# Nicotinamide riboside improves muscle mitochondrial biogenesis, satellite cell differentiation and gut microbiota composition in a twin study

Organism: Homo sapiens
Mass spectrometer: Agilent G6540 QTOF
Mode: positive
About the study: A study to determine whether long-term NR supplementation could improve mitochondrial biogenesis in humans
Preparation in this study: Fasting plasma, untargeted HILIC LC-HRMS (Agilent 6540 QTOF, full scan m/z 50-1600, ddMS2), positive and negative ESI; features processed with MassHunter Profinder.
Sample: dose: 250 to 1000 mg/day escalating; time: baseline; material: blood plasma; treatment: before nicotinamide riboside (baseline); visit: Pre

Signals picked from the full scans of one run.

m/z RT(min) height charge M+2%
307.004 7.61 6.7e2 - -
111.009 7.61 5.6e2 - -
197.989 7.63 7.8e2 - -
123.055 7.63 4.4e2 - -
428.378 7.63 3.9e2 - -
350.016 7.64 8.3e2 - -
312.326 7.64 4.2e2 - -
243.288 7.64 4.0e2 - -
239.082 7.66 4.6e2 - -
130.159 7.67 1.9e3 - -
266.222 7.67 5.6e2 - -
263.084 7.67 4.5e2 - -
114.065 7.67 4.1e2 - -
244.192 7.68 8.9e2 - -
458.019 7.68 5.5e2 - -
227.173 7.68 5.4e2 - -
699.025 7.69 1.3e3 - -
719.006 7.69 7.6e2 - -
372.997 7.69 6.8e2 - -
721.005 7.69 6.5e2 - -
145.076 7.69 4.4e2 - -
707.491 7.69 4.2e2 - -
355.011 7.69 4.1e2 - -
378.325 7.69 4.0e2 - -
371.000 7.70 1.9e3 - -
600.469 7.70 4.3e2 - -
147.078 7.71 4.9e2 - -
157.136 7.72 4.7e2 - -
496.424 7.73 6.8e2 - -
538.537 7.73 4.3e2 - -
165.112 7.74 4.5e2 - -
181.171 7.76 4.9e2 - -
212.140 7.76 4.5e2 - -
123.055 7.77 4.6e2 - -
436.342 7.78 1.5e3 - -
107.070 7.78 4.0e2 - -
139.123 7.79 9.2e2 - -
308.294 7.79 7.8e2 - -
237.233 7.79 6.4e2 - -
658.510 7.79 4.3e2 - -
272.233 7.80 4.6e2 - -
184.984 7.80 4.4e2 - -
239.149 7.81 6.1e2 - -
584.476 7.81 5.6e2 - -
316.320 7.82 5.1e2 - -
182.986 7.83 8.7e2 - -
172.956 7.83 5.1e2 - -
199.131 7.84 8.1e2 - -
279.158 7.84 5.0e2 - -
142.097 7.86 6.7e2 - -
157.169 7.86 4.6e2 - -
279.092 7.86 4.2e2 - -
663.453 7.87 1.3e3 - -
167.012 7.87 8.1e2 - -
468.388 7.87 7.9e2 1 -
225.131 7.87 6.0e2 - -
273.252 7.87 4.1e2 - -
537.535 7.88 8.9e2 - -
226.179 7.89 6.7e2 - -
141.959 7.89 6.3e2 - -
226.159 7.89 5.9e2 - -
385.350 7.89 4.1e2 - -
526.431 7.90 1.2e3 - -
384.403 7.90 5.2e2 - -
195.148 7.90 4.9e2 - -
322.285 7.90 4.6e2 - -
133.076 7.90 4.2e2 - -
145.076 7.91 7.1e2 - -
437.346 7.91 6.3e2 - -
244.189 7.92 6.0e2 - -
227.176 7.92 5.9e2 - -
90.935 7.92 4.8e2 - -
395.357 7.92 4.5e2 - -
384.347 7.93 9.5e2 - -
311.313 7.93 5.9e2 - -
199.129 7.93 4.8e2 - -
571.458 7.93 4.8e2 - -
351.329 7.93 4.0e2 - -
235.093 7.94 1.0e3 - -
350.932 7.94 8.1e2 - -
707.492 7.94 5.1e2 - -
103.050 7.94 4.9e2 - -
263.088 7.95 2.1e3 - -
276.196 7.95 1.2e3 - -
366.910 7.95 1.2e3 - -
382.882 7.95 1.1e3 - -
486.855 7.95 8.2e2 - -
160.061 7.95 7.9e2 - -
675.676 7.95 7.8e2 - -
262.889 7.95 5.4e2 - -
157.134 7.95 5.3e2 - -
105.954 7.96 1.3e3 - -
394.164 7.96 1.2e3 - -
382.379 7.96 1.0e3 - -
308.916 7.96 9.8e2 - -
234.946 7.96 6.1e2 - -
312.325 7.96 4.9e2 - -
142.939 7.97 1.3e3 - -
336.323 7.97 7.6e2 - -
237.231 7.97 3.9e2 - -
202.997 7.98 5.8e2 - -
313.871 7.98 3.9e2 - -
468.393 7.99 7.3e2 - -
229.199 7.99 6.5e2 - -
384.349 8.00 7.0e2 - -
244.192 8.01 1.0e3 - -
218.978 8.01 5.9e2 - -
428.338 8.01 5.7e2 - -
139.050 8.01 4.9e2 - -
325.202 8.01 4.2e2 - -
168.122 8.02 7.9e2 - -
312.362 8.02 6.2e2 - -
527.433 8.02 5.7e2 - -
273.253 8.02 3.9e2 - -
393.293 8.02 3.9e2 - -
311.315 8.03 5.2e2 - -
272.233 8.03 4.6e2 - -
364.336 8.03 4.1e2 - -
225.130 8.04 6.6e2 - -
709.513 8.05 4.4e2 - -
147.076 8.06 4.8e2 - -
378.322 8.06 4.0e2 - -
469.394 8.06 3.8e2 - -
182.985 8.07 1.1e3 - -
279.160 8.09 5.5e2 - -
218.980 8.10 1.2e3 - -
177.954 8.10 5.4e2 - -
226.179 8.10 5.1e2 - -
427.892 8.11 7.4e2 - -
325.199 8.11 5.2e2 - -
340.348 8.11 4.6e2 - -
271.914 8.12 5.3e2 - -
350.891 8.12 5.3e2 - -
84.959 8.13 2.0e3 - -
64.016 8.13 1.5e3 - -
212.140 8.13 6.8e2 - -
682.749 8.13 6.0e2 - -
422.834 8.13 6.0e2 - -
391.862 8.13 4.6e2 - -
385.903 8.14 2.3e3 1 -
359.903 8.14 1.8e3 - -
474.833 8.14 1.7e3 - -
516.822 8.14 8.7e2 - -
552.792 8.14 7.6e2 - -
188.918 8.14 7.3e2 - -
296.971 8.14 6.4e2 - -
708.749 8.14 5.2e2 - -
515.858 8.14 4.6e2 - -
171.005 8.14 4.5e2 - -
259.940 8.14 4.2e2 - -
578.792 8.15 1.2e3 - -
604.792 8.15 1.0e3 - -
307.913 8.15 7.6e2 - -
646.778 8.15 4.9e2 - -
143.117 8.15 4.1e2 - -
489.861 8.15 4.0e2 - -
323.932 8.17 1.1e3 - -
413.267 8.17 6.3e2 - -
140.918 8.17 4.7e2 - -
480.794 8.17 4.5e2 - -
312.327 8.17 4.1e2 - -
386.861 8.18 9.6e2 - -
226.157 8.18 4.7e2 - -
282.905 8.19 1.5e3 - -
386.865 8.19 6.2e2 - -
453.887 8.19 4.1e2 - -
182.136 8.19 4.0e2 - -
235.000 8.20 1.4e3 - -
408.370 8.20 5.9e2 - -
438.809 8.20 4.9e2 - -
358.369 8.20 4.2e2 - -
212.144 8.21 5.8e2 - -
350.837 8.21 4.7e2 - -
364.957 8.23 4.9e2 - -
454.851 8.23 4.7e2 - -
644.496 8.25 3.8e2 - -
104.071 8.26 1.0e3 - -
203.063 8.26 6.1e2 - -
427.887 8.26 4.6e2 - -
177.957 8.27 8.7e2 - -
218.980 8.27 8.3e2 - -
193.973 8.27 7.9e2 - -
208.134 8.27 5.2e2 - -
211.002 8.28 5.1e2 - -
350.894 8.28 4.8e2 - -
199.131 8.28 4.7e2 - -
239.083 8.28 4.3e2 - -
245.915 8.28 4.1e2 - -
114.055 8.29 4.7e2 - -
284.294 8.30 5.9e2 - -
208.133 8.31 6.8e2 - -
225.131 8.31 6.2e2 - -
244.191 8.32 8.3e2 - -
307.913 8.32 7.9e2 - -
152.946 8.32 6.3e2 - -
312.325 8.32 4.0e2 - -
226.161 8.33 5.3e2 - -
162.126 8.33 4.4e2 - -
428.338 8.34 5.6e2 - -
136.931 8.34 5.6e2 - -
527.435 8.34 4.3e2 - -
112.039 8.34 4.2e2 - -
145.076 8.35 7.1e2 - -
137.071 8.35 4.5e2 - -
380.338 8.36 7.1e2 - -
227.174 8.37 7.7e2 - -
212.142 8.38 5.1e2 - -
708.509 8.38 4.8e2 - -
565.568 8.38 4.4e2 - -
503.956 8.40 9.5e2 - -
316.321 8.40 5.8e2 - -
271.916 8.40 4.3e2 - -
298.878 8.40 4.0e2 - -
378.981 8.41 1.1e3 - -
223.217 8.41 4.3e2 - -
310.311 8.42 1.3e3 - -
124.038 8.42 4.2e2 - -
218.983 8.43 9.5e2 - -
323.931 8.43 6.3e2 - -
364.956 8.43 4.2e2 - -
336.325 8.44 7.2e2 - -
90.935 8.44 5.2e2 - -
300.201 8.44 4.0e2 - -
239.147 8.44 3.9e2 - -
537.535 8.45 8.1e2 1 -
496.420 8.45 6.6e2 - -
675.674 8.45 4.0e2 - -
193.973 8.46 6.3e2 - -
142.097 8.46 5.5e2 - -
203.064 8.47 4.3e2 - -
226.181 8.48 8.8e2 - -
322.286 8.48 5.0e2 - -
614.481 8.49 7.0e2 - -
584.472 8.49 5.5e2 - -
261.960 8.49 4.3e2 - -
325.203 8.49 4.3e2 - -
707.492 8.49 3.9e2 - -
266.224 8.50 5.2e2 - -
347.018 8.50 4.8e2 - -
600.466 8.51 6.1e2 - -
229.199 8.52 6.4e2 - -
364.338 8.53 6.4e2 - -
137.071 8.53 4.1e2 - -
112.040 8.54 6.4e2 - -
157.133 8.55 5.5e2 - -
272.232 8.55 4.8e2 - -
350.326 8.56 9.7e2 - -
316.322 8.56 4.4e2 - -
924.015 8.56 4.0e2 - -
199.128 8.57 6.5e2 - -
225.132 8.57 5.1e2 - -
325.199 8.57 4.6e2 - -
384.402 8.58 6.8e2 - -
203.065 8.58 6.5e2 - -
284.293 8.58 5.7e2 - -
439.382 8.58 4.8e2 - -
393.289 8.58 4.8e2 - -
166.121 8.58 4.1e2 - -
284.295 8.59 7.4e2 - -
322.284 8.59 6.5e2 - -
162.126 8.59 5.6e2 - -
148.110 8.59 4.0e2 - -
346.012 8.60 4.6e2 - -
142.096 8.61 7.8e2 - -
336.323 8.61 7.4e2 - -
312.361 8.61 5.2e2 - -
395.357 8.62 4.8e2 - -
136.112 8.63 8.1e2 - -
226.158 8.63 4.9e2 - -
90.935 8.63 4.2e2 - -
347.017 8.63 3.8e2 - -
225.133 8.65 5.2e2 - -
325.201 8.65 5.1e2 - -
664.457 8.66 9.5e2 - -
181.170 8.67 5.1e2 - -
408.367 8.68 7.3e2 - -
358.368 8.68 4.7e2 - -
600.466 8.68 4.7e2 - -
212.145 8.69 6.4e2 - -
675.678 8.70 5.3e2 - -
243.288 8.70 4.0e2 - -
103.050 8.72 4.8e2 - -
277.199 8.72 4.0e2 - -
428.384 8.73 4.2e2 - -
565.566 8.74 4.6e2 - -
708.512 8.75 7.6e2 1 -
364.341 8.75 5.3e2 - -
429.403 8.75 4.1e2 - -
104.070 8.76 8.6e2 - -
437.346 8.76 7.6e2 - -
226.162 8.76 4.9e2 - -
214.919 8.76 4.5e2 - -
112.039 8.77 6.2e2 - -
203.063 8.77 4.7e2 - -
408.371 8.78 9.1e2 - -
172.956 8.78 5.3e2 - -
294.206 8.78 4.9e2 - -
239.150 8.79 4.2e2 - -
211.002 8.81 6.4e2 - -
540.444 8.81 6.0e2 - -
310.308 8.82 9.7e2 - -
166.122 8.83 5.2e2 - -
527.430 8.83 4.6e2 - -
208.134 8.84 6.9e2 - -
428.337 8.84 6.7e2 - -
312.363 8.84 6.1e2 - -
358.365 8.84 4.4e2 - -
364.340 8.85 5.0e2 - -
111.055 8.85 4.3e2 - -
310.311 8.86 1.2e3 - -
214.253 8.86 5.1e2 - -
123.085 8.87 8.2e2 - -
261.962 8.87 4.0e2 - -
227.173 8.88 6.3e2 - -
271.916 8.88 4.7e2 - -
226.159 8.89 6.2e2 - -
237.235 8.89 5.2e2 - -
279.158 8.90 6.2e2 - -
214.181 8.90 4.2e2 - -
125.069 8.91 4.2e2 - -
210.160 8.92 4.3e2 - -
675.681 8.93 4.6e2 - -
312.359 8.94 3.8e2 - -
157.134 8.95 5.0e2 - -
266.222 8.95 4.1e2 - -
709.514 8.96 4.7e2 - -
251.185 8.96 4.4e2 - -
364.340 8.97 8.3e2 - -
584.473 8.97 4.7e2 - -
119.089 8.98 1.3e3 - -
199.132 8.98 5.8e2 - -
336.325 8.98 5.0e2 - -
212.141 8.98 4.7e2 - -
369.382 8.98 4.6e2 - -
124.039 8.99 5.4e2 - -
229.198 8.99 4.4e2 - -
136.931 8.99 4.2e2 - -
244.192 9.00 9.7e2 - -
195.186 9.01 5.2e2 - -
322.285 9.01 4.8e2 - -
145.986 9.02 6.7e2 - -
336.320 9.02 6.1e2 - -
275.933 9.03 4.8e2 - -
161.071 9.03 4.5e2 - -
123.083 9.03 4.3e2 - -
316.322 9.04 4.0e2 - -
226.178 9.05 6.5e2 - -
177.957 9.06 7.1e2 - -
123.055 9.06 3.9e2 - -
111.055 9.08 5.3e2 - -
151.035 9.09 4.8e2 - -
195.184 9.11 4.5e2 - -
439.381 9.12 4.7e2 - -
193.145 9.13 5.6e2 - -
540.444 9.13 4.4e2 - -
251.183 9.13 4.1e2 - -
527.439 9.13 3.9e2 - -
284.294 9.14 9.0e2 - -
226.158 9.14 5.5e2 - -
512.414 9.14 5.2e2 - -
181.133 9.14 3.9e2 - -
323.930 9.15 4.0e2 - -
235.092 9.16 4.7e2 - -
157.170 9.18 4.6e2 - -
384.347 9.19 1.1e3 - -
212.146 9.19 5.4e2 - -
538.538 9.19 4.3e2 - -
203.063 9.20 4.9e2 - -
172.957 9.20 4.3e2 - -
84.959 9.22 4.3e2 - -
166.123 9.23 4.9e2 - -
393.290 9.23 4.8e2 - -
537.536 9.24 8.2e2 - -
358.368 9.24 4.5e2 - -
382.379 9.25 9.9e2 - -
244.190 9.25 7.0e2 - -
924.013 9.25 4.0e2 - -
255.945 9.25 3.9e2 - -
226.179 9.28 6.4e2 - -
540.445 9.28 5.4e2 - -
151.036 9.28 4.2e2 - -
145.076 9.29 6.2e2 - -
208.135 9.29 6.0e2 - -
123.055 9.29 4.3e2 - -
364.338 9.29 4.0e2 - -
112.039 9.30 5.9e2 - -
243.288 9.30 4.6e2 - -
419.316 9.31 4.9e2 - -
90.935 9.31 4.7e2 - -
316.321 9.31 4.5e2 - -
273.254 9.31 4.4e2 - -
428.333 9.31 4.1e2 - -
408.369 9.32 6.7e2 - -
452.398 9.33 4.1e2 - -
226.163 9.33 4.0e2 - -
251.185 9.34 4.5e2 - -
424.362 9.35 6.3e2 - -
208.132 9.35 5.9e2 - -
675.675 9.35 5.3e2 - -
225.131 9.36 8.1e2 - -
